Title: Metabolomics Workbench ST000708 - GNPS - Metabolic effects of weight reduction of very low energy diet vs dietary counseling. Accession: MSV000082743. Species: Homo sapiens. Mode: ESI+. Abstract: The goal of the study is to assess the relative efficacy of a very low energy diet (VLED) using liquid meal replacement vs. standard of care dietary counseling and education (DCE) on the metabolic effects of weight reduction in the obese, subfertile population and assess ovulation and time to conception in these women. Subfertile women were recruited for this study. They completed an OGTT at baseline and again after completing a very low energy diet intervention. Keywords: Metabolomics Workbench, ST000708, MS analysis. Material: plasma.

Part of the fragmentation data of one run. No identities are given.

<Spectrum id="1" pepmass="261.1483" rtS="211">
<mz_array>98.9752 99.9776 140.0029 140.9635 141.0074 158.9969 159.0364 160.0001 160.0343 200.0568</mz_array>
<intensity_array>100 31 19 18 52 14 20 37 22 15</intensity_array>
</Spectrum>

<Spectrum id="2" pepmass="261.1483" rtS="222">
<mz_array>98.9757 99.9787 140.0017 141.0045 141.0376 158.9955 159.0319 159.9960 160.0363 201.0255</mz_array>
<intensity_array>100 26 21 18 13 11 26 11 16 11</intensity_array>
</Spectrum>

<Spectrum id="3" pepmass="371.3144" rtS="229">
<mz_array>59.0632 101.0603 101.0657 111.0434 129.0525 147.0660 259.1812 336.2935 354.3740 371.3185</mz_array>
<intensity_array>18 15 10 25 86 20 44 12 13 100</intensity_array>
</Spectrum>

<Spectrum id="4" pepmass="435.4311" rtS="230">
<mz_array>55.0604 83.0837 88.1092 100.1116 352.1827 352.1907 418.1981 435.4269</mz_array>
<intensity_array>6 7 14 94 23 56 5 100</intensity_array>
</Spectrum>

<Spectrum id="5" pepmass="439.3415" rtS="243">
<mz_array>121.0983 214.9491 214.9587 258.9429 315.3067 318.9359 351.3273 379.0657 379.3268 439.3453</mz_array>
<intensity_array>17 14 17 12 23 14 58 11 11 100</intensity_array>
</Spectrum>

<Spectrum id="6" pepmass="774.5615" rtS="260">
<mz_array>184.0717 756.5461 774.5537</mz_array>
<intensity_array>20 80 100</intensity_array>
</Spectrum>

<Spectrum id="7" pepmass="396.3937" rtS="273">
<mz_array>59.0630 303.3004 321.3105 338.3385 379.2851 396.3925</mz_array>
<intensity_array>100 2 5 30 4 81</intensity_array>
</Spectrum>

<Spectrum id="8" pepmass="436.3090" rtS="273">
<mz_array>149.0224 167.0318 271.9758 279.1518 374.2698 375.1143 376.2851 391.2808 394.2990 436.3087</mz_array>
<intensity_array>14 3 1 3 6 1 51 13 2 100</intensity_array>
</Spectrum>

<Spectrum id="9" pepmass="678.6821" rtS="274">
<mz_array>321.3104 322.3227 323.3286 338.3402 339.3442 340.3483 341.3514 618.1544 618.1766 678.6824</mz_array>
<intensity_array>6 6 8 33 75 98 40 8 16 100</intensity_array>
</Spectrum>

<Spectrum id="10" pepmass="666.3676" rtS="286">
<mz_array>335.1756 433.1534 453.1236 509.1829 565.2469 621.3078 666.3665</mz_array>
<intensity_array>2 2 3 11 7 91 100</intensity_array>
</Spectrum>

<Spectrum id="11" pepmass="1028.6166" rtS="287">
<mz_array>391.2827 509.1849 565.2444 621.3080 638.3311 1028.6108</mz_array>
<intensity_array>2 4 8 100 37 13</intensity_array>
</Spectrum>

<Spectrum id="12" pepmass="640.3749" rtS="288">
<mz_array>280.1172 336.1790 454.1244 455.1280 510.1879 511.1903 566.2511 567.2532 622.3117 623.3152</mz_array>
<intensity_array>2 3 3 4 10 18 4 17 3 100</intensity_array>
</Spectrum>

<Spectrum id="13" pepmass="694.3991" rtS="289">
<mz_array>74.0984 335.1752 509.1795 509.1984 565.2344 565.2559 579.5355 621.3089 634.1863 694.3976</mz_array>
<intensity_array>10 1 2 1 2 1 18 21 1 100</intensity_array>
</Spectrum>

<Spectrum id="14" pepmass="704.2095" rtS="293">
<mz_array>343.0206 357.0645 372.1025 373.0958 431.0843 616.1799 617.1800 644.1630 644.2977 704.2084</mz_array>
<intensity_array>22 24 23 31 22 23 32 21 39 100</intensity_array>
</Spectrum>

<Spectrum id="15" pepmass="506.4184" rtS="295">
<mz_array>88.0749 88.1128 116.1415 506.4150</mz_array>
<intensity_array>2 85 14 100</intensity_array>
</Spectrum>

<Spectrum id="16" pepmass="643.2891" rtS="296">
<mz_array>105.0686 106.0722 386.3072 506.3545 608.4071 625.4213 626.4102 641.2648 643.2904</mz_array>
<intensity_array>4 1 3 5 1 1 41 2 100</intensity_array>
</Spectrum>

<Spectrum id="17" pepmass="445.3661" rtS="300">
<mz_array>124.0523 139.0794 203.1462 307.2933 347.2774 385.3440 403.3538 417.3991 428.3073 445.3702</mz_array>
<intensity_array>6 2 2 12 19 7 13 3 24 100</intensity_array>
</Spectrum>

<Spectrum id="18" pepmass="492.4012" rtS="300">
<mz_array>102.1280 149.0236 251.0522 307.1089 363.1750 391.2788 391.2988 419.2330 475.2993 492.4029</mz_array>
<intensity_array>100 9 7 14 26 10 6 14 32 77</intensity_array>
</Spectrum>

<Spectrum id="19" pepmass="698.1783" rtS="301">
<mz_array>521.1375 579.1440 594.1677 638.1583 656.1600 698.1748</mz_array>
<intensity_array>15 3 15 100 8 46</intensity_array>
</Spectrum>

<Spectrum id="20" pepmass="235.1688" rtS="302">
<mz_array>57.0730 58.0678 86.0976 113.9525 151.0569 177.0872 179.1069 218.1094 219.1321 235.1724</mz_array>
<intensity_array>4 1 17 1 1 1 13 2 1 100</intensity_array>
</Spectrum>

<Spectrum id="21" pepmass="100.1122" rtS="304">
<mz_array>53.0423 55.0571 58.0683 83.0870 100.1135</mz_array>
<intensity_array>3 100 5 87 89</intensity_array>
</Spectrum>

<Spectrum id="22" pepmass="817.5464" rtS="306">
<mz_array>179.1055 219.1737 470.2247 526.2953 582.3516 632.3240 688.3953 744.4583 800.5123 817.5405</mz_array>
<intensity_array>8 32 6 8 5 19 29 13 8 100</intensity_array>
</Spectrum>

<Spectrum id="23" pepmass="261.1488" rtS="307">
<mz_array>98.9747 99.9793 140.0003 158.9947 159.0311 159.9991 160.0331 201.0184 201.0585 201.0943</mz_array>
<intensity_array>100 43 26 13 20 14 23 8 12 14</intensity_array>
</Spectrum>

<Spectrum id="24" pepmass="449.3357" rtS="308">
<mz_array>59.0632 350.3439 449.3361</mz_array>
<intensity_array>68 4 100</intensity_array>
</Spectrum>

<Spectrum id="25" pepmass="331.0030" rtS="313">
<mz_array>92.0607 98.9845 149.0233 150.0267 174.9936 176.9873 252.9967 254.9946 314.1491 331.0006</mz_array>
<intensity_array>30 99 28 23 27 48 52 27 48 100</intensity_array>
</Spectrum>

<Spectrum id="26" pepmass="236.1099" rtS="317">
<mz_array>86.0979 113.0596 159.0656 180.1141 194.0898 194.0978 194.1186 219.0963 219.1119 236.1126</mz_array>
<intensity_array>12 4 100 5 6 5 5 3 21 34</intensity_array>
</Spectrum>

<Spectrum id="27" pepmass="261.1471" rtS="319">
<mz_array>98.9738 99.9767 140.0021 141.0068 141.0371 159.0355 159.9637 160.0395 201.0304 201.0624</mz_array>
<intensity_array>100 30 40 36 48 62 19 26 19 19</intensity_array>
</Spectrum>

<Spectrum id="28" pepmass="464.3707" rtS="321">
<mz_array>74.0997 88.1127 147.0563 149.0200 341.0000 341.0287 343.0184 429.1050 431.0766 447.1198</mz_array>
<intensity_array>96 4 11 3 17 21 74 39 62 100</intensity_array>
</Spectrum>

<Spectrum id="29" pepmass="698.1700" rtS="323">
<mz_array>498.1428 521.1345 594.1655 594.2016 638.1584 698.1787</mz_array>
<intensity_array>3 11 13 3 100 46</intensity_array>
</Spectrum>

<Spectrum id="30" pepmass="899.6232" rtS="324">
<mz_array>83.0869 100.1132 545.2150 627.5311 627.5579 755.4594 838.2344 870.0593 882.5413 899.6255</mz_array>
<intensity_array>1 6 1 8 4 1 1 2 1 100</intensity_array>
</Spectrum>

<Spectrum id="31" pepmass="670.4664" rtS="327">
<mz_array>119.0865 129.0542 385.2966 413.3183 413.3369 515.3774 519.3729 533.3826 653.4406 670.4709</mz_array>
<intensity_array>15 3 3 7 5 6 4 19 100 47</intensity_array>
</Spectrum>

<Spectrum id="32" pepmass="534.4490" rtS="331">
<mz_array>88.1140 100.1109 256.9559 363.1776 397.0436 427.1048 439.1714 469.3485 475.3039 517.3653</mz_array>
<intensity_array>100 5 6 22 14 5 5 6 45 42</intensity_array>
</Spectrum>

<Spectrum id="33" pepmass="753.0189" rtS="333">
<mz_array>146.9820 547.4720 548.4672 548.4922 569.4456 570.4572 693.4407 694.4483 750.1290 753.0286</mz_array>
<intensity_array>23 22 10 11 75 80 76 100 6 35</intensity_array>
</Spectrum>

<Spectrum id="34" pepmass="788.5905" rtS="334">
<mz_array>184.0734 602.5214 603.5251 730.5359</mz_array>
<intensity_array>12 3 16 100</intensity_array>
</Spectrum>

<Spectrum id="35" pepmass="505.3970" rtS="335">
<mz_array>59.0637 100.1092 100.1262 115.0930 470.3683 470.3795 505.4027</mz_array>
<intensity_array>24 2 2 1 35 7 100</intensity_array>
</Spectrum>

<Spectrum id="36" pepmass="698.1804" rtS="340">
<mz_array>498.1560 521.1406 594.1670 638.1584 656.1628 698.1778</mz_array>
<intensity_array>3 12 18 100 5 45</intensity_array>
</Spectrum>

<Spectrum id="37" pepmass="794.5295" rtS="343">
<mz_array>339.2812 340.2908 341.2935 361.2733 387.2856 434.2762 609.5229 653.5273 776.5603 794.5222</mz_array>
<intensity_array>6 4 3 12 16 3 6 4 10 100</intensity_array>
</Spectrum>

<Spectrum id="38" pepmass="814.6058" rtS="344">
<mz_array>184.0729 629.5292 756.5514 814.6019</mz_array>
<intensity_array>10 3 100 20</intensity_array>
</Spectrum>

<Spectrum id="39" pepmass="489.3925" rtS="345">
<mz_array>149.0971 177.0915 191.1399 204.9755 221.1576 233.1564 429.3669 429.3753 429.3938 489.3870</mz_array>
<intensity_array>14 42 3 11 6 6 19 26 8 100</intensity_array>
</Spectrum>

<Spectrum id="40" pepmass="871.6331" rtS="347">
<mz_array>88.1132 709.5869 725.5509 756.5327 756.5599 802.5234 809.5166 811.4749 841.5060 871.6233</mz_array>
<intensity_array>23 4 6 3 6 3 6 10 3 100</intensity_array>
</Spectrum>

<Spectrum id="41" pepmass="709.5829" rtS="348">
<mz_array>184.0722 496.4965 502.4930 526.5175 650.5067 709.5778</mz_array>
<intensity_array>1 1 1 16 34 100</intensity_array>
</Spectrum>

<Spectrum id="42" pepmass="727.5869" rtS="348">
<mz_array>504.5064 542.4735 542.4968 543.4910 544.4979 667.4863 668.4852 725.2559</mz_array>
<intensity_array>2 3 4 17 40 12 100 4</intensity_array>
</Spectrum>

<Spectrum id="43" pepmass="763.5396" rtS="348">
<mz_array>577.5272 578.5153 616.1754 666.4678 705.5688 725.5465 725.5715 733.5408 756.5574 763.5446</mz_array>
<intensity_array>7 53 43 5 18 10 13 10 9 100</intensity_array>
</Spectrum>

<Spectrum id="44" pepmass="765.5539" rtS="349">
<mz_array>184.0744 578.5101 579.5439 666.4828 707.5164 707.5417 723.0224 725.5633 726.5502 765.5613</mz_array>
<intensity_array>12 3 3 4 3 9 3 14 10 100</intensity_array>
</Spectrum>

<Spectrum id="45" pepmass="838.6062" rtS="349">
<mz_array>184.0719 651.5310 652.5319 653.5394 778.5043 780.5489 780.6118</mz_array>
<intensity_array>3 9 16 100 3 33 2</intensity_array>
</Spectrum>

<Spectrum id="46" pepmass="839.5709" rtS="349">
<mz_array>184.0736 579.5351 652.5331 653.5352 654.5469 756.5403 779.4796 780.5441 781.5468 822.5152</mz_array>
<intensity_array>13 71 44 19 100 5 8 11 66 7</intensity_array>
</Spectrum>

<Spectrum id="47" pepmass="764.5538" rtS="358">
<mz_array>184.0721 337.2716 579.5300 617.1801 623.5005 764.5446</mz_array>
<intensity_array>12 4 3 2 55 100</intensity_array>
</Spectrum>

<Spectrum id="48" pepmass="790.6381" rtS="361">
<mz_array>184.0720 369.3501 603.5377 604.5368 605.5403 649.5162 732.5532</mz_array>
<intensity_array>17 2 9 11 64 4 100</intensity_array>
</Spectrum>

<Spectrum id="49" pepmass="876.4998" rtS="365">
<mz_array>219.1679 369.2090 505.1930 577.5193 789.4422 789.4758 816.5235 816.5493 816.5826 876.5026</mz_array>
<intensity_array>5 12 3 4 19 53 4 8 9 100</intensity_array>
</Spectrum>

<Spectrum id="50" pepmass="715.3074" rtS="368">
<mz_array>184.0803 574.4575 574.4901 600.4940 600.5145</mz_array>
<intensity_array>3 14 100 23 47</intensity_array>
</Spectrum>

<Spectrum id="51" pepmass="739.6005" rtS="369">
<mz_array>556.5052 680.4964</mz_array>
<intensity_array>64 100</intensity_array>
</Spectrum>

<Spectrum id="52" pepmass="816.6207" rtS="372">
<mz_array>184.0733 631.5576 758.5677</mz_array>
<intensity_array>14 8 100</intensity_array>
</Spectrum>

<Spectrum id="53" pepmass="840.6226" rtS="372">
<mz_array>184.0725 653.5463 654.5538 655.5538 782.5681</mz_array>
<intensity_array>2 11 16 100 21</intensity_array>
</Spectrum>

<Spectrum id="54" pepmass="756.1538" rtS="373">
<mz_array>97.1164 184.0731</mz_array>
<intensity_array>11 100</intensity_array>
</Spectrum>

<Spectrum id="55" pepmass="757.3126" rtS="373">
<mz_array>184.0717</mz_array>
<intensity_array>100</intensity_array>
</Spectrum>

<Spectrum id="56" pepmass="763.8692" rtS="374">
<mz_array>184.0715 185.0702 185.0812 186.0754 187.0962 579.5318 579.5770 623.4999 761.5622 761.6044</mz_array>
<intensity_array>25 4 8 13 4 100 6 17 6 4</intensity_array>
</Spectrum>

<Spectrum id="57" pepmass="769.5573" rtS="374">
<mz_array>184.0720 502.3322 575.5034 597.4857 721.4716 722.4777 758.5693 759.5682 759.5997 761.5849</mz_array>
<intensity_array>24 4 4 11 17 3 100 15 3 2</intensity_array>
</Spectrum>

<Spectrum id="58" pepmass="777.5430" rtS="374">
<mz_array>443.2491 478.3282 479.3245 502.3247 503.3333 575.4974 649.4172 649.9152 664.2712 777.5403</mz_array>
<intensity_array>2 12 2 16 3 7 6 2 1 100</intensity_array>
</Spectrum>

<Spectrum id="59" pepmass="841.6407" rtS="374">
<mz_array>184.0720 654.5458 655.5552 656.5574 758.5667 783.5490 783.5781 841.6386</mz_array>
<intensity_array>10 9 6 27 100 5 8 6</intensity_array>
</Spectrum>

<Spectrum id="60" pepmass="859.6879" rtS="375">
<mz_array>184.0730 758.5673 759.5710 759.5913 760.5757 780.5473</mz_array>
<intensity_array>21 100 5 4 13 2</intensity_array>
</Spectrum>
